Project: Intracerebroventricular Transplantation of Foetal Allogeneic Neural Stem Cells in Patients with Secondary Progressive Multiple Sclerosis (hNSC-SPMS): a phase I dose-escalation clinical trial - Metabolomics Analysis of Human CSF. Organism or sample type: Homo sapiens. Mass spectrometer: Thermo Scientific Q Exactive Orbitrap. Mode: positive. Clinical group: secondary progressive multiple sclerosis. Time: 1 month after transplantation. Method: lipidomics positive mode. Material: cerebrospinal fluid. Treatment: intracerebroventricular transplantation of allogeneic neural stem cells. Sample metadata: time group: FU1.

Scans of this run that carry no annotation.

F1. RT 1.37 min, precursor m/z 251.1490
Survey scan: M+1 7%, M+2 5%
135.080: 64
149.045: 104
167.055: 999
209.102: 200

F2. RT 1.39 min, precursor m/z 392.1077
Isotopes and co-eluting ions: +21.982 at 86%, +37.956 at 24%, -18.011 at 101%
68.909: 623
91.058: 999
113.953: 647
225.058: 866
226.064: 630
314.176: 699
342.929: 710

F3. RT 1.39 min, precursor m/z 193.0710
92.161: 628
98.621: 493
143.435: 455
169.036: 447
169.052: 999

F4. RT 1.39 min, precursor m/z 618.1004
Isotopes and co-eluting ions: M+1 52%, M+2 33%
69.506: 890
77.741: 865
77.820: 825
88.378: 981
119.005: 926
123.583: 999
207.837: 965
211.031: 837
242.481: 931

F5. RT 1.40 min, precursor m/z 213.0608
57.714: 387
61.666: 343
65.785: 346
68.463: 370
71.837: 376
100.587: 373
129.411: 441
171.015: 999
171.031: 701
208.233: 408

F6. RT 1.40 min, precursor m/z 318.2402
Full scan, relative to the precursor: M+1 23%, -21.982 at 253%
113.078: 327
250.805: 344
270.130: 364
278.265: 367
318.240: 999

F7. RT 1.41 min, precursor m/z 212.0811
50.812: 421
56.260: 391
77.520: 393
79.751: 373
152.728: 484
169.035: 475
170.035: 999
170.053: 716
180.286: 523

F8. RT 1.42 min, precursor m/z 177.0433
98.976: 803
116.986: 719
134.997: 999
153.007: 319
153.967: 310

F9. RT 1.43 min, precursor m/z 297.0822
73.048: 108
91.058: 224
225.043: 147
265.020: 49
266.999: 196
281.050: 290
283.030: 999

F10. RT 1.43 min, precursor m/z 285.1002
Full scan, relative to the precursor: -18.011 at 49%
173.920: 31
207.032: 33
225.043: 999
225.062: 478
226.044: 43
227.021: 196
227.041: 816
229.000: 55
229.021: 75

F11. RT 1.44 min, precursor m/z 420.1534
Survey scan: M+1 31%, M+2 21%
119.141: 812
264.927: 975
357.071: 801
380.149: 896
398.213: 999

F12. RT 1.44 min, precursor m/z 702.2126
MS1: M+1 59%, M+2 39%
91.058: 969
94.996: 533
198.107: 734
279.155: 576
285.009: 679
355.069: 999
496.357: 649

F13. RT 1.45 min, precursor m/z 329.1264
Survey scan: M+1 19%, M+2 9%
51.030: 113
70.973: 117
104.993: 718
136.177: 176
227.022: 999
229.002: 281
247.007: 184

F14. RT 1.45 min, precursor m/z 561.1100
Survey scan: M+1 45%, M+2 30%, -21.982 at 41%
51.731: 200
53.961: 237
58.867: 217
65.965: 213
74.501: 265
77.187: 226
82.372: 281
88.703: 241
91.820: 279
145.774: 282
181.588: 303
244.375: 285
561.113: 999

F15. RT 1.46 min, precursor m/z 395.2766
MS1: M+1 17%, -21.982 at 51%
52.743: 219
57.498: 238
66.631: 271
105.990: 313
175.443: 317
395.275: 999

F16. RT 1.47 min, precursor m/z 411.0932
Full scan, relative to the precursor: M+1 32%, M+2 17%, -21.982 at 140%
67.910: 14
96.027: 16
150.120: 16
227.246: 14
248.197: 16
304.295: 15
309.675: 14
411.093: 999

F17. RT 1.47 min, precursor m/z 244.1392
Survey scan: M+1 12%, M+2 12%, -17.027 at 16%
101.009: 102
119.019: 999
137.029: 592
142.035: 602
160.046: 296
161.043: 35
161.066: 812
179.076: 682
184.082: 36

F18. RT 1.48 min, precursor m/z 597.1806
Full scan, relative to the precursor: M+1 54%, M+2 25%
59.061: 999
76.876: 221
103.926: 209
120.146: 281
268.220: 216
450.918: 255

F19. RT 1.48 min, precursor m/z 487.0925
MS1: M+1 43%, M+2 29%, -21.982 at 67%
88.874: 332
89.873: 362
336.959: 393
440.004: 431
487.092: 999

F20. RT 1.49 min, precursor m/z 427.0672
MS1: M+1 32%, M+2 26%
50.812: 821
53.838: 708
59.308: 725
60.735: 892
71.336: 765
79.901: 816
101.565: 799
128.498: 888
132.625: 796
137.645: 920
152.208: 892
226.322: 999
274.221: 928

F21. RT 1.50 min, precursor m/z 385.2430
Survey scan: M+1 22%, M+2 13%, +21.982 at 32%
67.900: 311
79.114: 328
79.934: 338
85.026: 312
166.906: 363
175.045: 999
184.898: 351
302.056: 383
324.992: 403
326.953: 457

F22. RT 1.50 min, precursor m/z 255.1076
55.082: 775
62.060: 714
95.086: 899
106.891: 999
116.910: 793
121.857: 785

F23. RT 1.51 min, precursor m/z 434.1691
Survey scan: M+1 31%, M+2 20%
91.058: 999
167.055: 628
182.948: 406
203.824: 401
225.043: 460
252.104: 421
338.329: 396
347.971: 427

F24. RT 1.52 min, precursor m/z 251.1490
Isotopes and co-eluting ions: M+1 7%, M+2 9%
149.045: 117
167.055: 999
169.035: 37
209.102: 218

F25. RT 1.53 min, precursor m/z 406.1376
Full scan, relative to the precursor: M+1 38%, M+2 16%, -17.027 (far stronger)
53.189: 729
59.719: 720
60.059: 726
69.168: 778
75.384: 786
77.904: 793
81.232: 826
83.441: 819
91.058: 920
94.526: 934
192.722: 841
233.563: 999

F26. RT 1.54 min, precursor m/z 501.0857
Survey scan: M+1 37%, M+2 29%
56.630: 565
77.291: 663
92.156: 999
93.341: 721
105.117: 678
118.714: 696
123.775: 637
162.616: 737
255.751: 663
437.312: 753

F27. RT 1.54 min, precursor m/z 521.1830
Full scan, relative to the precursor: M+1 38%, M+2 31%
59.061: 999

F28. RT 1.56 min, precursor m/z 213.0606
86.120: 89
99.970: 97
107.959: 100
153.022: 105
169.035: 157
171.014: 684
171.032: 999
171.049: 193

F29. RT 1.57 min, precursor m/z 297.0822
73.048: 113
91.058: 178
225.043: 151
251.005: 33
265.020: 48
266.999: 188
281.051: 303
283.030: 999

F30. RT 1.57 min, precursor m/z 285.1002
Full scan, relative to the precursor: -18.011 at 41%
224.063: 36
225.042: 999
225.062: 486
226.044: 82
227.021: 180
227.040: 999
229.000: 58
229.020: 87
247.011: 40
268.978: 36

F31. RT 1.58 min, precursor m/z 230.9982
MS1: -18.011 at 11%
51.379: 787
54.090: 894
72.881: 891
153.515: 999

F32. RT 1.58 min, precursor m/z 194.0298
77.921: 184
83.970: 194
143.044: 186
163.866: 199
165.030: 223
169.053: 220
170.036: 460
170.054: 781
171.014: 564
171.032: 999
171.049: 345

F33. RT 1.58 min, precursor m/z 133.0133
50.076: 280
51.946: 277
55.078: 319
63.079: 313
72.081: 445
73.066: 735
86.097: 538
87.100: 999
91.095: 372
93.068: 328

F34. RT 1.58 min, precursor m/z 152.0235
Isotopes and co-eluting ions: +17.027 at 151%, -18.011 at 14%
50.107: 703
50.284: 660
69.312: 941
73.500: 999
73.947: 897
101.908: 962
125.732: 903

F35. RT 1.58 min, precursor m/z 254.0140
60.073: 396
169.035: 869
169.051: 869
170.036: 999
170.052: 729

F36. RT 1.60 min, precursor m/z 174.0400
52.413: 111
59.598: 128
62.786: 145
74.271: 139
85.907: 138
91.167: 160
94.147: 167
96.709: 137
103.840: 129
104.246: 134
169.035: 999

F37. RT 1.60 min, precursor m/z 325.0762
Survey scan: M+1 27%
130.135: 65
170.941: 78
250.157: 72
285.010: 205
301.060: 136
302.060: 999
316.047: 70

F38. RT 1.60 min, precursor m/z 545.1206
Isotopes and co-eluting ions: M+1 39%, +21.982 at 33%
60.621: 586
88.832: 827
94.548: 740
111.265: 691
112.129: 922
120.274: 799
136.572: 727
220.681: 746
317.578: 867
330.498: 976
487.077: 999

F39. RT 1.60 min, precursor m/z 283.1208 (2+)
223.064: 596
225.043: 999
227.022: 122
301.059: 98

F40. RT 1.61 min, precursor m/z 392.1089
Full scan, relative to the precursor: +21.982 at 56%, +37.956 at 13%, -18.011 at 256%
73.048: 214
91.058: 999
92.057: 175
169.053: 106
224.064: 104
225.062: 112
226.043: 201
226.063: 142
227.041: 168
228.042: 129
231.837: 84
300.063: 117
301.059: 85
302.059: 298
330.409: 93
343.997: 128
345.978: 240
360.027: 169

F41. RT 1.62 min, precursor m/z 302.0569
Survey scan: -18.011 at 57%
135.902: 44
224.063: 72
286.028: 68
302.060: 999

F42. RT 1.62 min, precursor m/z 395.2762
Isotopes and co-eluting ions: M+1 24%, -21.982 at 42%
104.672: 92
106.917: 110
210.121: 99
395.276: 999

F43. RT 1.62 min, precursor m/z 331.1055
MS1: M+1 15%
84.967: 188
208.758: 213
229.001: 999
247.012: 505

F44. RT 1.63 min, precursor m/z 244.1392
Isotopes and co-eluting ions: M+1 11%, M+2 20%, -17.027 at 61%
101.009: 111
119.019: 999
137.030: 626
142.035: 625
143.056: 39
160.045: 234
161.066: 824
179.076: 765
184.082: 43
228.040: 39

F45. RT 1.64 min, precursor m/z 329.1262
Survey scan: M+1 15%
104.993: 207
136.176: 131
227.022: 999
229.001: 359
245.032: 195
247.011: 247
268.978: 257

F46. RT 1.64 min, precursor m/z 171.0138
72.045: 722
84.081: 389
89.071: 999
112.076: 416
158.832: 359

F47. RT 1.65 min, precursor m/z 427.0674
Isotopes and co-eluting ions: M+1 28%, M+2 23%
167.875: 724
253.023: 749
260.325: 903
293.358: 999

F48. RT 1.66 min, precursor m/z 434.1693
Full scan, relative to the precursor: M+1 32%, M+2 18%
51.443: 278
73.862: 308
79.373: 324
91.058: 999
111.149: 322
145.599: 301
223.063: 411

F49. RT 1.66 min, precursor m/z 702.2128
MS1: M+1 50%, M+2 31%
60.901: 370
64.037: 445
78.085: 368
91.058: 999
98.989: 428
202.032: 425
283.751: 464
285.012: 548
302.141: 439
355.068: 517
359.028: 728
438.503: 456
688.085: 506

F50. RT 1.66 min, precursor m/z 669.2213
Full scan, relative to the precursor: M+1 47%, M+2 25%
50.006: 346
55.917: 365
59.025: 402
59.061: 999
85.895: 398
104.997: 460
117.926: 557
215.923: 488
297.346: 543
338.008: 478
416.797: 468
523.231: 522

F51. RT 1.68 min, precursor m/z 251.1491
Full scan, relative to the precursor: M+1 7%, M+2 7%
149.045: 122
167.055: 999
169.035: 32
209.102: 236

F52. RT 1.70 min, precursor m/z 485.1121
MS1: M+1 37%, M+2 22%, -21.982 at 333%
61.082: 12
90.960: 15
271.734: 18
485.112: 999

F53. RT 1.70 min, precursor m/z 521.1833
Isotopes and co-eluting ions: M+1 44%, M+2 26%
59.061: 999
64.073: 52
167.055: 59
225.043: 81
299.062: 213

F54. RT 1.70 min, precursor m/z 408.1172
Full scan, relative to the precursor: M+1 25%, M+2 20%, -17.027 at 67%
73.048: 360
91.058: 999
137.169: 112
342.997: 280
344.978: 264
359.029: 848
381.760: 129

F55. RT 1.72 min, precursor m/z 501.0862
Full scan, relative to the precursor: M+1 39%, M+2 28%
51.020: 861
70.955: 883
88.060: 934
158.840: 926
470.502: 999

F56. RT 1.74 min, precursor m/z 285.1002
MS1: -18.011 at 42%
57.071: 30
224.064: 35
225.043: 999
225.062: 436
226.044: 50
227.021: 190
227.041: 815
229.000: 55
229.020: 94
247.012: 39

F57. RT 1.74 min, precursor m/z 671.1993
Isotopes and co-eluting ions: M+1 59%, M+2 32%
59.061: 999
64.059: 82
71.007: 96
95.023: 85
346.087: 94
497.969: 120

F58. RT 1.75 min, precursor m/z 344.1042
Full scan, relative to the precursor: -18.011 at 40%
62.142: 142
81.735: 156
87.401: 141
286.009: 225
301.058: 174
302.060: 999

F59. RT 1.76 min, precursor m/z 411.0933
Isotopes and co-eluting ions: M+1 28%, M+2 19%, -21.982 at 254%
59.061: 229
89.993: 123
107.093: 120
119.912: 117
411.094: 999

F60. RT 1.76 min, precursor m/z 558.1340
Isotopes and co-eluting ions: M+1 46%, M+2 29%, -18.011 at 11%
57.014: 53
73.048: 174
90.024: 51
91.058: 999
92.119: 55
201.022: 72
237.062: 59
338.124: 61
369.303: 66
404.943: 148
418.992: 95
427.911: 71
